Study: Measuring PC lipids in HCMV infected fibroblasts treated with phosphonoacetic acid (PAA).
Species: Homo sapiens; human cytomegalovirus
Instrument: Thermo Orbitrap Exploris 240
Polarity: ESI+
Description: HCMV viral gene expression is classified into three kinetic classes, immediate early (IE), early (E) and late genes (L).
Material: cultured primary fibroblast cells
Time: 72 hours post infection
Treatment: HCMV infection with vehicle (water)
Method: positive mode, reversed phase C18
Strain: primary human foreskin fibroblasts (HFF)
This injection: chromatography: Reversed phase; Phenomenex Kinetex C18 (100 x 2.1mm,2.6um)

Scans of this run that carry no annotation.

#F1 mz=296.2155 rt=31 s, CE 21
{"peak_list": [[296.216,100.0],[207.186,38.8],[169.990,6.2],[125.107,17.9],[123.160,6.3],[96.021,5.5],[90.977,19.8],[87.094,6.2]]}

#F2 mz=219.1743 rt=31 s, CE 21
{"peak_list": [[219.174,100.0],[203.085,25.4]]}

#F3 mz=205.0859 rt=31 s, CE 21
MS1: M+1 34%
{"peak_list": [[203.084,16.8],[202.078,100.0],[159.071,13.8],[149.023,83.3],[105.974,15.4],[68.065,14.1],[49.960,14.1]]}

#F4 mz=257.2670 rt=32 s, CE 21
{"peak_list": [[257.267,100.0],[216.271,6.9],[203.086,14.0],[202.078,44.4],[199.256,6.9],[118.879,5.9],[95.027,6.1],[66.043,6.8],[65.070,7.5]]}

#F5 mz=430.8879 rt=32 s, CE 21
{"peak_list": [[430.887,35.0],[418.497,17.2],[360.031,21.7],[312.775,18.1],[294.878,20.8],[203.083,24.7],[202.078,100.0],[185.041,17.8],[158.964,89.7],[131.959,17.0],[121.156,16.7],[98.984,32.4],[86.963,17.1]]}

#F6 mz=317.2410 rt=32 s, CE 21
{"peak_list": [[258.924,16.2],[222.203,16.3],[203.083,20.7],[202.077,100.0],[201.162,18.9],[120.898,16.4],[102.128,58.9],[85.912,17.2]]}

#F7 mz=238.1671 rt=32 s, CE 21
{"peak_list": [[238.167,100.0],[235.129,5.7],[215.992,6.7],[202.078,38.1],[160.055,5.9],[132.089,20.2],[131.086,26.8],[117.057,6.3],[78.098,5.7],[72.058,6.2]]}

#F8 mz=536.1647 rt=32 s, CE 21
{"peak_list": [[536.166,62.7],[493.584,20.1],[299.062,27.0],[289.109,17.0],[281.050,27.3],[246.996,18.8],[229.169,15.9],[203.082,18.2],[202.078,100.0],[138.878,18.7],[129.962,21.9],[77.112,19.9],[65.000,16.8]]}

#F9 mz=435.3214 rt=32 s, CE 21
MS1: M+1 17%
{"peak_list": [[409.067,20.1],[393.251,20.1],[367.715,17.1],[267.317,18.0],[234.256,20.6],[220.116,18.9],[203.084,28.2],[202.078,100.0]]}

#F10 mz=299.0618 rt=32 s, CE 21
{"peak_list": [[202.078,100.0],[174.173,12.8],[172.193,13.3],[78.960,13.0]]}

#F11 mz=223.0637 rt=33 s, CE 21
{"peak_list": [[223.063,100.0],[207.033,17.8],[193.129,15.2],[159.068,16.8],[149.023,40.6],[115.078,17.3],[106.053,17.7]]}

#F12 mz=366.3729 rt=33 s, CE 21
{"peak_list": [[366.373,100.0],[296.028,18.9],[240.833,21.8],[233.827,23.0],[186.241,22.4],[155.836,21.1],[107.972,20.8],[93.885,22.7]]}

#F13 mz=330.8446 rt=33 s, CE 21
{"peak_list": [[280.325,12.4],[256.305,13.5],[223.016,11.6],[203.084,12.2],[202.078,100.0]]}

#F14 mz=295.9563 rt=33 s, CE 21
{"peak_list": [[213.806,18.4],[207.186,90.0],[202.078,100.0],[147.828,17.8],[125.107,81.9],[91.947,17.8],[90.977,48.6],[63.973,20.5]]}

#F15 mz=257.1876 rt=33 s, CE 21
{"peak_list": [[257.188,100.0],[203.082,16.9],[202.077,52.5],[154.057,12.0],[111.091,8.8]]}

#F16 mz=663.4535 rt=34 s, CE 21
{"peak_list": [[663.454,100.0],[551.326,24.2],[386.134,18.4],[372.084,17.3],[239.027,19.7],[217.923,19.9],[203.085,18.5],[202.077,99.0],[197.150,18.2],[137.173,19.1],[105.133,17.2]]}

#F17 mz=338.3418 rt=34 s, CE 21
{"peak_list": [[338.342,100.0],[333.300,8.5],[202.090,17.0],[90.099,8.0],[69.099,8.3],[61.990,9.3],[52.035,9.9]]}

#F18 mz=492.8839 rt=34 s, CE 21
{"peak_list": [[311.664,9.3],[220.900,8.5],[203.086,72.1],[158.964,21.4],[131.005,7.9],[124.944,7.6],[102.128,100.0]]}

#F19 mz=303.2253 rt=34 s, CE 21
{"peak_list": [[204.498,36.6],[197.454,32.5],[190.850,37.1],[117.210,35.5],[107.305,33.3],[102.128,100.0],[73.561,36.6]]}

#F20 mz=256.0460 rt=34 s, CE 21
{"peak_list": [[256.046,100.0],[244.242,7.7],[218.948,7.1],[194.009,47.5],[134.846,7.1]]}

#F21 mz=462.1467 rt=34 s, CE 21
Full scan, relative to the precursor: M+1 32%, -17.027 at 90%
{"peak_list": [[374.933,95.7],[98.932,95.4],[97.997,99.8],[82.918,85.2],[50.917,100.0]]}

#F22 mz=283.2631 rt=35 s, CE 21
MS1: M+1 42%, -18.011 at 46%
{"peak_list": [[283.264,32.3],[269.714,13.5],[261.726,15.4],[239.990,16.7],[233.077,12.4],[223.144,11.4],[219.857,12.2],[203.086,100.0]]}

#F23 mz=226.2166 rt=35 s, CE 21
{"peak_list": [[226.217,100.0],[217.077,11.0],[158.964,14.5],[154.159,29.4],[137.889,12.1],[130.037,13.3],[117.153,12.2],[90.977,21.0]]}

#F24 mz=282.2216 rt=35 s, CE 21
{"peak_list": [[282.222,100.0],[204.302,20.4],[176.906,27.9],[173.349,22.7],[110.560,21.2],[90.553,19.2],[86.415,21.6],[86.153,17.9],[85.391,17.8],[82.454,21.0],[50.622,21.0]]}

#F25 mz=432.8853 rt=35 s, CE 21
{"peak_list": [[174.833,38.2],[162.073,37.3],[156.150,36.7],[132.984,34.7],[105.135,34.2],[98.984,100.0]]}

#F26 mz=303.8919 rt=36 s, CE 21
{"peak_list": [[207.040,28.4],[102.128,100.0],[58.058,35.4]]}

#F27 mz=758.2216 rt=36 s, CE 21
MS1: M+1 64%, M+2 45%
{"peak_list": [[758.221,100.0],[503.109,10.5],[429.088,12.4],[415.037,13.5],[359.029,12.9],[355.070,11.9],[341.018,6.6],[299.062,30.3],[281.052,14.0],[239.095,6.4],[225.043,4.7],[221.084,4.7],[167.055,2.8],[149.045,8.4]]}

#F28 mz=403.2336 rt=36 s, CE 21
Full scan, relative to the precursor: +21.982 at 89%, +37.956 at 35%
{"peak_list": [[370.954,82.3],[302.303,85.8],[151.307,80.3],[141.282,91.2],[115.438,83.8],[84.626,100.0],[83.910,86.1],[81.206,84.7],[66.790,86.8],[64.819,92.5],[50.805,99.2]]}

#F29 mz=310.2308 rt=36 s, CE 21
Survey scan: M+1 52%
{"peak_list": [[310.231,100.0],[207.186,43.6],[125.107,31.9],[72.001,19.4]]}

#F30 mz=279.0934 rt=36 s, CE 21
{"peak_list": [[279.092,50.2],[251.071,9.1],[223.074,7.7],[215.157,8.2],[210.980,8.0],[203.086,34.6],[167.034,22.6],[149.023,100.0],[138.171,7.9],[117.144,7.3],[108.137,8.2],[57.070,16.0],[54.940,7.3]]}

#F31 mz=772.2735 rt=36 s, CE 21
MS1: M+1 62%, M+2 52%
{"peak_list": [[242.239,19.7],[203.085,100.0]]}

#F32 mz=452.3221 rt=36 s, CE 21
{"peak_list": [[350.454,100.0],[191.052,77.1],[101.409,72.0],[86.317,78.0],[82.491,76.0],[72.686,77.0],[70.942,74.1],[51.059,70.8],[50.432,73.6]]}

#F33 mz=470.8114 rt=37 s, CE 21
{"peak_list": [[417.463,100.0],[398.472,87.5],[195.182,69.4],[188.176,85.4],[144.917,83.1],[131.918,86.7],[104.919,93.0],[71.029,85.3],[65.958,79.0],[62.081,79.7]]}

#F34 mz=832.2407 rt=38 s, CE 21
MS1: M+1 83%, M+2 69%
{"peak_list": [[832.240,100.0],[429.089,7.3],[415.039,7.2],[359.028,7.1],[356.068,6.8],[355.070,56.4],[299.061,16.9],[285.009,13.0],[281.051,9.1],[239.096,6.8],[225.043,6.0],[203.085,34.2],[149.046,5.5],[98.974,5.2]]}

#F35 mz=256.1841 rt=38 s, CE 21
{"peak_list": [[256.184,100.0],[194.009,12.4],[157.020,2.0],[157.011,1.6],[146.957,1.5],[59.084,1.7]]}

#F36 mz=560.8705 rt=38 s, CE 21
{"peak_list": [[516.166,62.3],[424.895,77.6],[253.861,60.5],[231.776,64.7],[202.090,100.0],[188.824,70.8],[158.964,67.8],[138.176,69.7],[135.024,70.6]]}

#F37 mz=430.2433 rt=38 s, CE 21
{"peak_list": [[430.243,57.4],[360.028,22.4],[203.085,100.0],[196.123,22.9],[172.180,23.0],[158.965,63.3],[98.984,27.9]]}

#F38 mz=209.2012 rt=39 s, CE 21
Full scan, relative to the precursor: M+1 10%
{"peak_list": [[209.201,100.0],[203.085,14.0],[66.899,2.0]]}

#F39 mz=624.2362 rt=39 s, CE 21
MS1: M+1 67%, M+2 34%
{"peak_list": [[624.234,58.2],[327.058,15.8],[295.104,40.8],[239.094,16.7],[221.085,37.3],[203.085,100.0]]}

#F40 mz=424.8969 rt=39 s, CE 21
{"peak_list": [[424.897,42.1],[342.715,19.7],[288.922,28.8],[272.278,17.2],[221.174,18.0],[203.085,100.0],[158.964,70.1],[129.998,18.4],[98.000,18.8],[52.000,20.0]]}

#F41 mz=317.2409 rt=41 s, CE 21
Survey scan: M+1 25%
{"peak_list": [[289.123,34.9],[220.113,30.8],[155.992,28.5],[127.049,34.5],[102.128,100.0],[52.915,30.9]]}

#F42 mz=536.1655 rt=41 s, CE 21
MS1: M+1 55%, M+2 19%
{"peak_list": [[536.166,62.5],[520.539,23.3],[299.061,51.1],[281.051,23.2],[203.085,100.0],[186.960,22.4],[103.054,22.9],[86.969,23.7]]}

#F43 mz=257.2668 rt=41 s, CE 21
{"peak_list": [[257.267,100.0],[195.133,7.0],[176.943,6.3],[96.123,6.2],[75.017,6.1],[53.010,6.2]]}

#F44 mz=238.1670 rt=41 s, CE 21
{"peak_list": [[238.167,100.0],[235.765,6.4],[132.089,23.6],[131.085,14.8],[115.974,5.5],[76.893,7.3],[65.891,6.0],[54.986,5.8]]}

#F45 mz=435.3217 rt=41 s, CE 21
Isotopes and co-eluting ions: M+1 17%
{"peak_list": [[327.822,90.9],[255.782,84.2],[201.997,91.7],[182.865,85.0],[134.161,90.7],[80.044,100.0],[71.934,89.3],[55.030,74.0]]}

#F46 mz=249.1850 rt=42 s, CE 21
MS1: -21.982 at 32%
{"peak_list": [[249.184,100.0],[203.085,78.7],[174.955,14.9],[101.868,14.1],[51.074,11.9]]}

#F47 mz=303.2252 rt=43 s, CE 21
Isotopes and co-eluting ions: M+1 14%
{"peak_list": [[242.855,18.6],[203.086,100.0],[182.825,17.6],[147.063,19.9],[144.028,19.9],[110.925,22.2],[102.128,46.2],[53.067,18.8],[51.939,22.0]]}

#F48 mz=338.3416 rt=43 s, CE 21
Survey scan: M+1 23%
{"peak_list": [[338.342,100.0],[284.246,10.5],[264.063,11.5],[203.086,80.4],[172.055,11.7],[147.013,11.4],[131.103,10.7],[106.875,12.7],[80.046,11.4]]}

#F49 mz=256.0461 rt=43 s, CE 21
{"peak_list": [[256.046,100.0],[247.276,7.7],[212.228,7.8],[210.921,7.8],[199.033,7.4],[194.938,8.2],[194.009,78.3],[125.163,7.6],[113.843,8.0],[89.098,8.1],[72.973,7.1]]}

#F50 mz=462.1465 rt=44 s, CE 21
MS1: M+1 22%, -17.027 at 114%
{"peak_list": [[451.299,21.1],[203.085,100.0],[97.067,21.6],[88.908,19.5]]}

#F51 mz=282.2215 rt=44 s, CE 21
{"peak_list": [[282.222,98.2],[238.877,13.9],[202.078,100.0],[188.021,16.2],[90.977,23.9]]}

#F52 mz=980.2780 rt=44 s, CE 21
{"peak_list": [[980.275,34.4],[512.903,17.7],[355.069,17.4],[203.084,22.3],[202.078,100.0],[135.141,16.5]]}

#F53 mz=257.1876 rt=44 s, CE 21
{"peak_list": [[257.188,100.0],[213.217,13.4],[203.084,24.6],[202.078,57.0],[191.890,16.7],[99.127,10.9],[70.977,12.0],[70.909,13.8]]}

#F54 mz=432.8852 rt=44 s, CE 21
{"peak_list": [[432.885,27.4],[354.835,18.1],[203.085,30.3],[202.078,100.0],[110.047,22.0],[108.888,17.7],[98.984,30.8],[72.102,16.7]]}

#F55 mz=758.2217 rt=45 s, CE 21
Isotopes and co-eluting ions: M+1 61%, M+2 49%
{"peak_list": [[758.221,100.0],[503.108,9.9],[429.090,11.7],[415.037,13.8],[359.028,16.8],[355.070,10.4],[341.019,6.4],[299.061,28.2],[281.051,13.6],[239.094,3.5],[221.085,7.5],[202.078,11.1],[167.056,2.3],[149.045,7.6]]}

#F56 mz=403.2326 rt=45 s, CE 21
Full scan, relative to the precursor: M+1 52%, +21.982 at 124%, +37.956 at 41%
{"peak_list": [[350.848,18.6],[291.267,16.9],[203.085,28.3],[202.077,100.0],[160.826,19.9],[55.057,16.7]]}

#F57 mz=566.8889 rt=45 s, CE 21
{"peak_list": [[231.248,17.6],[214.940,15.9],[203.085,37.7],[202.078,100.0],[124.069,18.3],[96.990,17.2],[62.045,16.8]]}

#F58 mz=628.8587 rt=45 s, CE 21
{"peak_list": [[202.078,100.0],[172.871,17.0],[152.841,18.9],[140.075,17.3]]}

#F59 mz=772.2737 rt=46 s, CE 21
{"peak_list": [[544.018,22.4],[528.773,26.1],[391.352,19.2],[295.102,26.7],[207.169,20.8],[206.809,18.6],[203.085,28.8],[202.078,100.0],[111.131,22.5]]}

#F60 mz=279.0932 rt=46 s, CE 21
{"peak_list": [[279.093,64.5],[251.071,11.4],[202.077,38.5],[187.789,6.6],[167.034,24.6],[149.023,100.0],[145.104,7.0],[88.072,6.6],[61.965,7.0]]}

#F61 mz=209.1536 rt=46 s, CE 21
{"peak_list": [[209.153,75.2],[203.084,18.9],[202.078,100.0],[184.074,15.3],[167.835,14.1],[149.023,22.9],[122.132,16.5],[122.108,13.6],[94.061,13.2],[52.068,18.4]]}

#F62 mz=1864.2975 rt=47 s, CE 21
{"peak_list": [[1840.456,92.5],[1745.442,100.0],[911.820,80.6],[895.328,85.4],[583.493,88.8]]}

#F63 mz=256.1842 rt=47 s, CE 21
{"peak_list": [[256.184,100.0],[225.810,1.5],[223.134,1.5],[216.889,1.5],[194.009,9.5],[147.979,1.5]]}

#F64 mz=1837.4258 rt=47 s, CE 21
{"peak_list": [[1296.388,100.0],[1168.318,92.1],[1111.122,93.3],[1110.433,81.8],[1067.696,86.0]]}

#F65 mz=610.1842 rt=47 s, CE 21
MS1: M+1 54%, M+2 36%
{"peak_list": [[610.183,100.0],[400.984,7.6],[355.070,75.9],[281.051,10.1],[257.275,7.0],[239.095,12.4],[221.085,15.2],[171.939,6.6],[102.027,7.0],[83.964,6.7]]}

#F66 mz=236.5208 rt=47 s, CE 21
{"peak_list": [[222.141,3.8],[205.993,3.7],[202.090,6.4],[188.918,3.8],[131.085,100.0],[70.992,3.3]]}

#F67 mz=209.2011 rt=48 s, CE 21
{"peak_list": [[209.201,100.0],[188.099,1.9],[149.023,2.1],[61.073,1.7]]}

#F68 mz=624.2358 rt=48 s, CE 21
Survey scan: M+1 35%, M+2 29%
{"peak_list": [[624.236,38.1],[607.209,14.7],[514.849,15.1],[509.603,13.2],[492.690,14.7],[457.654,18.5],[369.122,15.5],[295.102,19.1],[246.878,16.1],[239.094,19.9],[221.084,14.8],[203.085,100.0],[73.046,16.6]]}

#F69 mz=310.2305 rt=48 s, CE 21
{"peak_list": [[310.231,68.9],[234.107,12.8],[207.186,44.3],[203.085,100.0],[90.977,11.2],[67.999,10.3]]}

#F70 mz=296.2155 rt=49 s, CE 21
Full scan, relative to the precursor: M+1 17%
{"peak_list": [[296.216,100.0],[207.186,48.2],[159.067,7.2],[125.107,24.4],[95.988,7.0],[90.977,19.0],[62.921,7.0]]}

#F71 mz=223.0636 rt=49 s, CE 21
{"peak_list": [[223.063,100.0],[149.023,40.0],[115.149,13.1]]}

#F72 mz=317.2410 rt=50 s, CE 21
{"peak_list": [[299.161,25.5],[203.085,100.0],[102.128,46.2]]}

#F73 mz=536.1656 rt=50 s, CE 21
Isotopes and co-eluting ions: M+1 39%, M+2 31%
{"peak_list": [[536.165,74.1],[415.037,23.5],[299.062,26.3],[263.287,17.0],[203.086,100.0],[190.088,18.1],[178.221,16.5]]}

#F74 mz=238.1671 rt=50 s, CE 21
{"peak_list": [[238.167,100.0],[201.042,7.4],[132.089,28.1],[131.086,19.5],[127.982,6.1],[85.019,7.2]]}

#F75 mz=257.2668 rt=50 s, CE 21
{"peak_list": [[257.267,100.0],[235.080,7.7],[195.013,11.5],[183.116,7.3],[100.127,7.3],[58.075,8.3]]}

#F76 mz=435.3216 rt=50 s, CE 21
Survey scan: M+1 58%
{"peak_list": [[330.836,91.6],[244.198,91.0],[143.010,100.0],[98.984,83.2],[95.898,86.9],[64.884,90.1]]}

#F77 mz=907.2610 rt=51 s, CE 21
{"peak_list": [[885.667,87.9],[748.938,99.8],[573.115,88.0],[471.248,94.9],[445.457,92.8],[390.698,92.1],[372.154,100.0],[304.931,85.4],[150.942,86.1],[145.094,94.2]]}

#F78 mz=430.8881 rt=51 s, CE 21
{"peak_list": [[312.042,28.6],[201.161,27.4],[158.964,100.0],[128.149,23.1],[98.984,50.0]]}

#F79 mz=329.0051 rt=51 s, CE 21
{"peak_list": [[282.302,100.0],[194.814,90.7],[192.128,95.8],[177.160,98.7]]}

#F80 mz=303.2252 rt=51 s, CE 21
{"peak_list": [[203.086,100.0],[201.931,15.3],[102.128,35.1],[83.920,13.4]]}

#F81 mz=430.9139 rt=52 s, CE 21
{"peak_list": [[378.261,16.4],[358.417,16.6],[266.895,19.3],[252.750,15.5],[223.108,14.8],[203.085,100.0],[158.964,50.7],[153.190,19.2],[118.155,14.8],[111.111,15.7],[98.984,40.2],[65.919,14.6],[51.078,15.4],[51.024,14.0]]}

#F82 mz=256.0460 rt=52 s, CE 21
{"peak_list": [[256.046,100.0],[203.086,61.7],[194.009,68.9],[157.201,8.1]]}

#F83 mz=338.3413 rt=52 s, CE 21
{"peak_list": [[338.342,100.0],[328.248,10.9],[59.073,11.6],[53.065,11.7]]}

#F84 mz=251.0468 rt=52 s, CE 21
{"peak_list": [[251.047,100.0],[223.075,24.8],[193.983,21.4],[174.992,29.5]]}

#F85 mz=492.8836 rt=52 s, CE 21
{"peak_list": [[492.884,10.6],[414.803,9.5],[385.247,8.6],[203.085,58.6],[158.964,20.4],[102.128,100.0],[80.940,8.5]]}

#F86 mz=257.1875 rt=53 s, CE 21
{"peak_list": [[257.189,100.0],[112.001,9.9]]}

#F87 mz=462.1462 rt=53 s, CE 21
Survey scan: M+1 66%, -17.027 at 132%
{"peak_list": [[282.217,14.5],[213.979,13.3],[213.214,13.3],[203.085,100.0],[181.792,14.7]]}

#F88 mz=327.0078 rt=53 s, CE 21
{"peak_list": [[288.144,13.9],[241.862,13.6],[203.086,100.0],[174.894,12.6],[149.020,13.3],[80.948,15.2],[78.005,13.3]]}

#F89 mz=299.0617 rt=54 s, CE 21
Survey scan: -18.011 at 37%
{"peak_list": [[299.062,100.0],[286.064,68.9]]}

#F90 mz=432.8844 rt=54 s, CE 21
{"peak_list": [[432.886,18.7],[286.179,17.2],[203.085,100.0],[201.911,12.3],[98.984,29.2],[94.032,15.2]]}

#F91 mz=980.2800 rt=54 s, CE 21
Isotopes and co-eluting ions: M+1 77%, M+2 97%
{"peak_list": [[980.276,100.0],[927.102,45.6],[624.258,45.8],[616.218,48.9],[546.305,50.5],[452.282,48.9],[420.384,53.4],[263.982,46.8],[126.022,41.7]]}
